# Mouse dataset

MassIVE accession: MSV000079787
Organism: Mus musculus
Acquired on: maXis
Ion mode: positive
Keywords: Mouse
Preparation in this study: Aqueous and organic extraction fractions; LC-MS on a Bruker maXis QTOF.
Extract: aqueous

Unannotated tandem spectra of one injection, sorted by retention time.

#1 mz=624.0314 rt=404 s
477.9877 6
540.0073 13
622.0292 100

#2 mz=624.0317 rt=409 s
477.9896 5
540.0052 14
622.0289 100

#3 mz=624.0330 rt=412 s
477.9886 5
540.0058 14
558.0160 5
622.0289 100

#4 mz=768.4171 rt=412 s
102.0525 26
104.0520 22
110.0698 26
120.0793 100
129.1024 97
136.0757 38
143.1124 24
145.0975 21
151.0860 25
157.0984 20
159.0892 25
169.0950 25
169.1327 23
183.1109 31
183.1450 26
197.1230 19
199.0712 22
201.1193 20
209.0914 22
215.1376 21
217.1459 26
237.1307 25
240.1286 23
249.1518 23
341.1417 25
365.2303 20
367.7181 19
400.1793 23
423.7316 21
492.2784 20
514.2480 20
584.3051 19
591.2855 20
657.4016 19
668.9182 23
725.0636 20

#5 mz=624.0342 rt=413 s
477.9909 5
540.0060 12
558.0171 6
622.0288 100

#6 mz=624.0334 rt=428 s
477.9870 6
540.0070 14
558.0162 6
622.0281 100

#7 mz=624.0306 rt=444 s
477.9878 6
540.0038 12
558.0153 6
622.0281 100

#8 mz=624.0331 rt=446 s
477.9879 7
540.0041 12
558.0167 5
622.0282 100

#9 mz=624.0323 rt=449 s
393.9704 4
477.9875 5
540.0049 13
558.0139 4
622.0287 100

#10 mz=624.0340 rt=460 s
477.9881 5
540.0057 13
558.0136 6
622.0284 100

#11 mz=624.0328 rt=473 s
393.9713 4
477.9877 5
540.0056 14
558.0160 5
622.0291 100

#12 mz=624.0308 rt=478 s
477.9889 6
540.0063 12
558.0142 5
622.0287 100

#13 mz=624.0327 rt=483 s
477.9869 6
540.0032 14
558.0173 5
622.0283 100

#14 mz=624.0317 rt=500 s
475.9946 4
477.9907 4
540.0052 14
558.0168 4
622.0296 100

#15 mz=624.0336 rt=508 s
477.9876 6
540.0062 14
622.0291 100

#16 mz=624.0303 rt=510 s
475.9933 5
477.9883 5
540.0059 14
558.0144 5
622.0284 100

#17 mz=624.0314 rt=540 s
455.9855 5
477.9867 5
540.0056 13
558.0149 5
622.0286 100

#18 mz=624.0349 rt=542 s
477.9882 4
540.0059 13
622.0283 100

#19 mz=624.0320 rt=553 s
393.9711 5
477.9879 6
540.0052 14
558.0170 5
622.0291 100

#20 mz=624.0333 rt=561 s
477.9900 5
540.0059 14
558.0146 4
622.0300 100

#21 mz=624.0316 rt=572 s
477.9883 6
540.0047 12
622.0283 100

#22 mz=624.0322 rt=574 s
393.9717 6
477.9891 6
540.0061 13
558.0172 5
622.0293 100

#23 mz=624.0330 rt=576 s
477.9900 7
540.0057 14
622.0291 100

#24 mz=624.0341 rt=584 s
477.9889 6
540.0057 13
558.0139 5
622.0293 100

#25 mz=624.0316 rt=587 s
393.9683 4
475.9965 4
477.9889 5
540.0056 13
558.0142 5
622.0292 100

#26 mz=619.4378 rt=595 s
125.9917 6
186.9594 4
267.9344 4
287.9489 7
289.9420 5
290.9261 4
329.9576 5
331.9524 11
351.9591 9
352.9460 5
353.9550 6
354.9419 5
391.9652 6
393.9685 18
413.9749 16
415.9729 11
455.9883 16
457.9833 6
475.9944 15
476.9966 6
477.9883 28
478.9904 4
540.0054 100
541.0092 9
558.0147 34
619.4347 9

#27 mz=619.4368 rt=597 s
125.9919 5
168.0002 6
245.9332 4
247.9342 9
269.9369 6
287.9482 5
289.9464 6
291.9407 7
331.9528 15
351.9612 17
353.9583 7
373.9643 8
391.9697 8
393.9690 20
413.9753 18
415.9724 15
455.9836 18
457.9807 6
475.9942 22
477.9856 31
538.0110 6
540.0068 100
541.0037 9
558.0161 39
619.4372 8

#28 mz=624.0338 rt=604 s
393.9684 5
477.9874 6
540.0041 13
558.0181 5
622.0291 100

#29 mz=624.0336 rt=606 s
477.9907 5
540.0068 15
558.0159 5
622.0298 100

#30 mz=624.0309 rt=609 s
477.9875 6
540.0059 12
558.0162 5
622.0290 100

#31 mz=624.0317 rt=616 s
475.9924 5
477.9904 6
540.0051 15
558.0175 6
622.0289 100

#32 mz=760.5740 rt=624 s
104.1171 11
134.9886 9
140.0787 9
144.0759 9
150.0759 9
174.0873 11
184.0722 100
185.0766 12
189.0894 12
210.0999 9
234.1225 10
254.1447 9
296.1180 11
343.8579 10
376.2322 9
423.8756 9
433.9904 10
443.1681 9
456.0218 9
463.7424 11
468.5722 11
533.3329 11
563.2626 14
576.8763 12
581.8151 9
583.2466 12
587.8168 10
588.4105 9
610.7239 9
611.3832 9
617.5746 9
618.9058 13
622.0314 14
652.2283 10
652.8282 10
695.0919 9

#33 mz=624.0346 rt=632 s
477.9897 4
540.0048 12
622.0293 100
624.0334 4

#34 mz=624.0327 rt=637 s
475.9936 5
477.9883 4
540.0045 14
558.0173 5
622.0293 100

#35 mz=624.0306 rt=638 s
477.9875 5
540.0060 11
558.0126 4
622.0297 100

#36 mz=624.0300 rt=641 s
415.9741 4
477.9857 6
540.0042 16
558.0181 5
622.0286 100

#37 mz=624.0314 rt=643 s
475.9932 4
477.9857 5
540.0068 14
558.0159 5
622.0297 100

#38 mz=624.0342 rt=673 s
475.9930 5
477.9896 5
540.0068 15
558.0172 4
622.0298 100
624.0336 4

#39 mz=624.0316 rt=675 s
477.9899 5
540.0054 11
558.0144 5
622.0289 100

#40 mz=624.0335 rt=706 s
477.9878 7
540.0067 13
558.0160 7
622.0295 100
